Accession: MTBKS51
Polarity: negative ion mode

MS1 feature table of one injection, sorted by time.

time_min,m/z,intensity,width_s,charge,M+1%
16.46,917.688,5.4e1,8,-,-
16.46,929.691,4.4e1,6,-,-
16.46,918.678,2.7e1,2,-,-
16.46,198.865,2.5e1,9,-,-
16.46,775.568,1.9e1,4,-,-
16.46,768.456,1.6e1,4,-,-
16.46,830.640,1.4e1,3,-,-
16.47,905.689,3.1e1,5,-,-
16.47,924.704,2.3e1,4,-,-
16.47,1167.846,2.2e1,4,-,-
16.47,483.339,1.3e1,3,-,-
16.48,890.710,4.7e1,7,-,-
16.48,763.574,4.1e1,4,-,-
16.48,985.784,2.9e1,4,-,-
16.48,784.442,2.8e1,6,-,-
16.48,925.233,2.7e1,5,-,-
16.48,875.687,2.5e1,5,-,-
16.48,325.189,2.3e1,6,-,-
16.48,1137.874,2.1e1,4,-,-
16.48,779.453,1.4e1,5,-,-
16.50,845.626,6.2e1,4,-,-
16.50,1092.850,5.2e1,21,-,-
16.50,693.530,4.5e1,4,-,-
16.50,874.696,3.4e1,4,-,-
16.50,1197.918,2.6e1,3,-,-
16.50,1051.764,1.8e1,6,-,-
16.51,1049.795,3.3e1,7,-,-
16.51,799.599,2.9e1,9,-,-
16.51,438.344,2.7e1,5,-,-
16.51,712.332,1.4e1,5,-,-
16.52,125.930,3.2e1,4,-,-
16.52,657.523,2.5e1,3,-,-
16.52,819.617,1.7e1,5,-,-
16.52,642.431,1.7e1,4,-,-
16.53,467.342,4.3e1,8,-,-
16.53,198.870,2.3e1,9,-,-
16.53,439.337,1.4e1,5,-,-
16.54,1063.794,5.8e1,6,-,-
16.54,482.341,2.0e1,4,-,-
16.55,1106.853,6.7e1,10,-,-
16.55,641.458,4.3e1,5,-,-
16.55,671.515,2.8e1,3,-,-
16.56,423.334,6.0e1,4,-,-
16.56,523.350,4.4e1,9,-,-
16.56,1197.894,2.6e1,3,-,-
16.56,991.714,1.9e1,3,-,-
16.56,756.350,1.3e1,4,-,-
16.57,1168.868,2.7e1,5,-,-
16.57,740.350,7.5e1,12,-,-
16.57,1020.773,1.4e1,4,-,-
16.58,693.557,5.1e1,4,-,-
16.58,745.460,3.8e1,5,-,-
16.58,714.495,2.7e1,3,-,-
16.58,695.503,2.1e1,3,-,-
16.58,1181.853,1.8e1,9,-,-
16.59,1163.857,3.6e1,5,-,-
16.59,576.454,3.3e1,5,-,-
16.59,992.762,2.6e1,3,-,-
16.59,1012.789,2.5e1,6,-,-
16.59,1176.825,2.2e1,6,-,-
16.59,1339.005,1.2e1,4,-,-
16.60,917.702,7.0e1,6,-,-
16.60,1161.846,5.8e1,10,-,-
16.60,670.514,5.6e1,5,-,-
16.60,986.793,3.8e1,5,-,-
16.60,481.329,3.4e1,4,-,-
16.60,1001.603,3.0e1,9,-,-
16.60,1021.732,2.8e1,6,-,-
16.60,1047.761,2.6e1,6,-,-
16.60,572.152,2.1e1,4,-,-
16.60,993.718,1.7e1,6,-,-
16.61,713.524,4.2e1,3,-,-
16.61,125.930,4.0e1,6,-,-
16.61,833.623,3.4e1,7,-,-
16.61,1141.851,3.1e1,5,-,-
16.61,102.939,2.5e1,5,-,-
16.61,222.848,2.1e1,6,-,-
16.62,655.520,6.7e1,4,-,-
16.62,805.631,5.2e1,7,-,-
16.62,1093.855,4.4e1,7,-,-
16.62,931.696,3.7e1,4,-,-
16.62,1137.876,3.6e1,4,-,-
16.62,125.935,3.0e1,4,-,-
16.62,1008.742,2.5e1,4,-,-
16.62,1058.805,1.7e1,5,-,-
16.62,1158.813,1.7e1,4,-,-
16.63,485.299,3.6e1,5,-,-
16.63,1005.773,2.4e1,4,-,-
16.63,1080.801,1.6e1,6,-,-
16.63,628.449,1.7e1,3,-,-
16.64,799.585,4.5e1,5,-,-
16.64,741.354,3.9e1,8,-,-
16.64,746.469,2.9e1,5,-,-
16.64,102.936,2.8e1,22,-,-
16.65,1094.876,2.9e1,5,-,-
16.65,496.338,2.8e1,6,-,-
16.65,667.501,2.8e1,5,-,-
16.66,1103.830,3.4e1,6,-,-
16.66,1145.852,2.3e1,4,-,-
16.66,749.473,1.9e1,4,-,-
16.67,574.979,2.8e1,5,-,-
16.67,576.576,1.3e1,4,-,-
16.68,1077.801,5.9e1,5,-,-
16.68,861.608,3.0e1,3,-,-
16.68,1129.838,1.8e1,5,-,-
16.68,923.689,4.9e1,4,-,-
16.68,549.472,4.8e1,8,-,-
16.68,993.738,3.1e1,5,-,-
16.68,123.907,2.8e1,14,-,-
16.68,781.595,2.2e1,3,-,-
16.68,925.245,1.9e1,4,-,-
16.69,1011.789,5.0e1,10,-,-
16.69,900.657,4.8e1,4,-,-
16.69,481.344,4.6e1,12,-,-
16.69,933.682,4.5e1,4,-,-
16.69,829.633,3.2e1,3,-,-
16.69,800.598,2.9e1,12,-,-
16.69,761.594,2.4e1,7,-,-
16.69,1159.840,2.3e1,5,-,-
16.69,1046.782,1.8e1,4,-,-
16.69,934.716,1.6e1,4,-,-
16.70,1050.784,4.5e1,8,-,-
16.70,1012.773,3.9e1,3,-,-
16.70,996.786,2.7e1,6,-,-
16.70,992.729,2.4e1,4,-,-
16.70,802.601,2.3e1,3,-,-
16.70,713.181,2.2e1,6,-,-
16.70,1025.771,2.1e1,6,-,-
16.70,733.487,2.1e1,4,-,-
16.70,182.992,1.4e1,5,-,-
16.71,745.463,4.2e1,5,-,-
16.71,1117.830,3.5e1,2,-,-
16.71,1115.800,3.2e1,5,-,-
16.71,1143.831,3.0e1,3,-,-
16.71,891.676,3.0e1,4,-,-
16.71,939.670,2.8e1,4,-,-
16.71,125.904,2.5e1,4,-,-
16.71,118.931,2.2e1,14,-,-
16.71,999.757,2.1e1,8,-,-
16.71,1160.873,2.0e1,3,-,-
16.71,263.169,1.8e1,5,-,-
16.72,1149.875,5.4e1,5,1,88
16.72,1078.808,4.8e1,8,-,-
16.72,713.498,4.5e1,8,-,-
16.72,801.583,3.6e1,4,-,-
16.72,557.374,3.5e1,4,-,-
16.72,1132.852,3.4e1,6,-,-
16.72,946.702,2.9e1,4,-,-
16.72,886.703,2.8e1,4,-,-
16.72,1019.733,2.6e1,5,-,-
16.72,642.450,2.1e1,4,-,-
16.73,817.552,3.5e1,5,-,-
16.73,1157.825,2.9e1,4,-,-
16.73,782.635,1.7e1,4,-,-
16.74,979.771,4.7e1,7,-,-
16.74,438.351,3.4e1,4,-,-
16.74,735.562,2.5e1,4,-,-
16.74,890.692,5.7e1,5,-,-
16.74,1007.752,3.6e1,4,-,-
16.74,1023.721,2.8e1,4,-,-
16.74,834.654,1.6e1,4,-,-
16.75,885.681,5.2e1,5,-,-
16.75,900.675,4.9e1,5,-,-
16.75,739.550,1.9e1,2,-,-
16.76,890.707,7.2e1,9,-,-
16.76,1137.874,5.7e1,4,-,-
16.76,614.466,4.0e1,12,-,-
16.76,1073.800,2.3e1,6,-,-
16.76,922.655,2.3e1,6,-,-
16.77,646.529,5.9e1,5,-,-
16.77,1163.844,4.1e1,5,-,-
16.77,996.748,2.6e1,4,-,-
16.77,1038.728,2.3e1,3,-,-
16.77,1059.796,2.1e1,4,-,-
16.78,1149.849,5.9e1,4,-,-
16.78,1058.778,3.4e1,10,-,-
16.78,1130.824,2.6e1,4,-,-
16.78,737.566,1.9e1,4,-,-
16.79,681.528,5.5e1,4,-,-
16.79,1057.802,3.7e1,4,-,-
16.79,866.588,2.7e1,9,-,-
16.79,822.639,2.1e1,6,-,-
16.79,1137.840,4.7e1,4,-,-
16.79,1066.794,4.4e1,5,-,-
16.79,485.296,3.5e1,5,-,-
16.79,925.250,3.3e1,4,-,-
16.80,1011.779,6.3e1,7,-,-
16.80,986.802,6.0e1,6,-,-
16.80,919.697,5.4e1,12,-,-
16.80,1066.767,4.4e1,7,-,-
16.80,395.264,4.3e1,6,-,-
16.80,1006.733,4.1e1,7,-,-
16.80,1014.801,3.7e1,10,-,-
16.80,468.348,3.5e1,4,-,-
16.80,951.783,3.3e1,5,-,-
16.80,673.520,2.4e1,4,-,-
16.80,201.859,2.1e1,5,-,-
16.80,1061.791,2.1e1,4,-,-
16.80,974.654,1.8e1,5,-,-
16.81,1021.741,3.8e1,4,-,-
16.81,199.855,3.5e1,4,-,-
16.81,1241.889,3.1e1,4,-,-
16.81,1153.811,3.1e1,4,-,-
16.82,1163.866,5.7e1,9,-,-
16.82,585.395,4.9e1,3,-,-
16.84,900.674,5.5e1,8,-,-
16.84,438.356,5.3e1,3,-,-
16.84,924.693,4.6e1,12,-,-
16.84,1059.786,4.2e1,7,-,-
16.84,1080.792,3.7e1,6,-,-
16.84,798.575,3.6e1,3,-,-
16.84,926.681,3.1e1,3,-,-
16.85,1077.794,7.3e1,4,-,-
16.85,627.448,6.6e1,19,-,-
16.85,885.686,6.4e1,5,1,59
16.85,806.629,6.0e1,12,-,-
16.85,1036.772,5.9e1,4,-,-
16.85,1117.812,4.8e1,7,-,-
16.85,647.529,4.2e1,3,-,-
16.85,935.684,3.5e1,4,1,78
16.85,1160.849,3.0e1,7,-,-
16.85,1227.874,3.0e1,8,-,-
16.85,564.458,3.0e1,9,-,-
16.85,720.541,2.9e1,3,-,-
16.85,1189.826,2.5e1,4,-,-
16.85,672.520,7.1e1,8,1,37
16.85,423.328,5.9e1,8,-,-
16.85,883.674,4.7e1,6,-,-
16.85,1023.761,3.8e1,12,-,-
16.85,1142.850,3.4e1,3,-,-
16.85,982.762,2.9e1,11,-,-
16.86,1108.847,7.1e1,7,1,50
16.86,763.588,6.4e1,4,-,-
16.86,712.515,6.1e1,15,-,-
16.86,1079.812,5.6e1,6,-,-
16.86,1150.875,5.3e1,11,-,-
16.86,1117.835,5.3e1,6,-,-
16.86,383.191,4.9e1,5,-,-
16.86,1198.888,3.2e1,4,-,-
16.86,1338.012,2.4e1,8,-,-
16.87,613.453,7.6e1,11,-,-
16.87,923.710,7.1e1,4,-,-
16.87,557.379,5.4e1,4,-,-
16.87,987.789,5.2e1,4,-,-
16.87,905.696,5.2e1,5,-,-
16.87,480.327,3.7e1,4,-,-
16.87,998.800,3.0e1,3,-,-
16.87,1440.027,2.6e1,6,-,-
16.88,979.748,6.5e1,10,-,-
16.88,1021.753,5.0e1,7,-,-
16.88,965.791,4.5e1,12,-,-
16.88,1240.908,3.9e1,5,-,-
16.88,861.638,3.6e1,8,-,-
16.88,709.537,3.4e1,12,-,-
16.88,1143.842,3.1e1,7,-,-
16.88,1047.790,3.0e1,12,-,-
16.88,571.396,3.0e1,5,-,-
16.88,808.623,2.6e1,4,-,-
16.88,1173.870,2.5e1,6,-,-
16.89,641.442,6.5e1,8,-,-
16.89,1137.854,6.3e1,6,-,-
16.89,1141.827,5.4e1,11,-,-
16.89,1226.890,4.6e1,4,-,-
16.89,293.182,4.3e1,14,-,-
16.89,859.662,4.1e1,4,-,-
16.89,1164.860,3.3e1,5,-,-
16.89,978.731,3.0e1,7,-,-
16.89,123.910,2.3e1,6,-,-
16.90,1013.788,7.1e1,4,-,-
16.90,1149.864,6.9e1,7,-,-
16.90,1005.738,6.5e1,5,-,-
16.90,876.680,5.3e1,5,-,-
16.90,997.793,5.0e1,7,-,-
16.90,1157.832,4.4e1,6,-,-
16.90,485.287,2.9e1,7,-,-
16.90,409.286,2.8e1,4,-,-
16.90,817.593,6.6e1,3,-,-
16.90,557.369,5.4e1,8,-,-
16.90,1055.748,4.3e1,5,-,-
16.90,1025.788,3.4e1,6,-,-
16.90,586.410,3.0e1,6,-,-
16.91,871.662,7.5e1,14,1,66
16.91,885.661,5.7e1,5,-,-
16.91,1066.786,5.0e1,11,-,-
16.91,1155.831,5.0e1,17,-,-
16.91,1104.837,4.0e1,5,-,-
16.91,928.701,2.8e1,6,-,-
16.91,720.572,2.4e1,4,-,-
16.91,926.706,2.3e1,3,-,-
16.92,1078.818,7.4e1,6,-,-
16.92,1162.872,7.4e1,7,-,-
16.92,999.791,5.5e1,14,-,-
16.92,1197.929,4.6e1,3,-,-
16.92,495.328,3.9e1,5,-,-
16.92,860.595,3.3e1,6,-,-
16.92,1089.840,2.6e1,3,-,-
16.93,714.496,5.3e1,7,-,-
16.93,909.725,4.9e1,8,-,-
16.93,804.580,4.2e1,7,-,-
16.93,1058.782,3.7e1,5,-,-
16.93,1086.804,2.3e1,3,-,-
16.94,890.678,5.3e1,2,-,-
16.94,727.514,5.0e1,9,-,-
16.94,1239.888,4.9e1,6,-,-
16.94,1154.865,3.5e1,5,-,-
16.94,1020.758,2.6e1,4,-,-
16.95,613.458,6.8e1,3,-,-
16.95,1057.794,6.0e1,8,-,-
16.95,1155.855,5.0e1,4,-,-
16.95,656.516,5.0e1,3,-,-
16.95,1103.838,4.7e1,8,-,-
16.95,885.691,4.4e1,4,-,-
16.95,913.704,4.2e1,3,-,-
16.95,764.595,3.6e1,5,-,-
16.95,797.619,2.0e1,6,-,-
16.96,646.539,6.2e1,18,1,45
16.96,763.580,5.0e1,4,-,-
16.96,293.187,4.8e1,8,-,-
16.96,199.853,4.3e1,5,-,-
16.96,1115.817,3.4e1,4,-,-
16.96,1195.872,3.0e1,5,-,-
16.96,1149.855,7.1e1,4,-,-
16.96,933.694,4.7e1,9,-,-
16.96,802.614,3.6e1,3,-,-
16.96,713.180,2.0e1,5,-,-
16.97,1050.780,6.8e1,4,-,-
16.97,1005.740,6.0e1,3,-,-
16.97,1153.844,5.8e1,11,-,-
16.97,1007.739,5.8e1,12,-,-
16.97,600.377,3.5e1,3,-,-
16.97,1090.828,2.9e1,9,-,-
16.98,1225.884,5.0e1,8,-,-
16.98,995.758,4.6e1,5,-,-
16.98,1089.807,3.2e1,5,-,-
16.99,1037.752,3.5e1,4,-,-
17.00,845.427,7.1e1,3,-,-
17.00,773.494,5.8e1,3,-,-
17.00,1184.857,4.7e1,3,-,-
17.00,249.190,4.0e1,3,-,-
17.01,765.438,7.0e1,2,-,-
17.01,653.352,6.0e1,4,-,-
17.01,655.375,5.9e1,3,-,-
17.01,693.398,4.3e1,3,-,-
17.01,1339.028,2.6e1,5,-,-
17.02,798.579,5.1e1,6,-,-
17.02,1196.843,3.4e1,9,-,-
17.02,1075.789,3.3e1,7,-,-
17.02,1008.719,3.1e1,4,-,-
17.03,875.685,7.2e1,9,-,-
17.03,671.524,7.2e1,3,-,-
17.03,800.586,6.9e1,7,-,-
17.03,1117.826,5.7e1,5,-,-
17.03,395.265,5.3e1,3,-,-
17.03,924.700,5.0e1,3,-,-
17.03,846.617,4.1e1,6,-,-
17.03,1139.844,4.1e1,3,-,-
17.03,712.519,3.5e1,5,-,-
17.03,819.604,3.1e1,5,-,-
17.03,529.431,3.0e1,17,-,-
17.03,787.597,2.7e1,4,-,-
17.04,627.447,6.7e1,10,-,-
17.04,830.612,6.3e1,4,-,-
17.04,943.708,6.0e1,5,1,81
17.04,925.683,5.9e1,2,-,-
17.04,113.928,5.8e1,7,-,-
17.04,1079.813,5.5e1,3,-,-
17.04,1118.843,5.4e1,6,-,-
17.04,1022.751,4.6e1,18,-,-
17.04,1050.571,4.5e1,4,-,-
17.04,1179.843,3.8e1,11,-,-
17.04,614.461,3.6e1,7,-,-
17.04,847.595,3.6e1,4,-,-
17.04,1353.010,3.5e1,15,1,50
17.04,843.616,3.4e1,3,-,-
17.04,1196.860,3.1e1,8,-,-
17.04,1158.849,2.7e1,3,-,-
17.05,1049.587,7.2e1,5,-,-
17.05,113.930,6.9e1,17,-,-
17.05,845.625,6.4e1,16,-,-
17.05,871.667,6.3e1,9,-,-
17.05,913.676,6.3e1,3,1,69
17.05,933.674,6.0e1,8,-,-
17.05,1103.843,5.7e1,6,-,-
17.05,1225.864,5.3e1,5,-,-
17.05,999.558,4.9e1,4,-,-
17.05,1006.749,4.3e1,4,-,-
17.05,883.668,4.3e1,3,-,-
17.05,1240.893,3.9e1,10,-,-
17.05,1211.879,3.8e1,9,-,-
17.05,1081.797,3.6e1,5,-,-
17.05,1176.867,3.5e1,9,-,-
17.05,123.907,2.8e1,11,-,-
17.05,822.606,2.8e1,5,-,-
17.06,899.676,7.6e1,16,1,67
17.06,919.691,6.2e1,8,-,-
17.06,613.467,5.5e1,6,-,-
17.06,656.504,4.9e1,5,-,-
17.06,1401.941,4.0e1,3,-,-
17.06,293.183,3.8e1,6,-,-
17.06,910.757,3.0e1,3,-,-
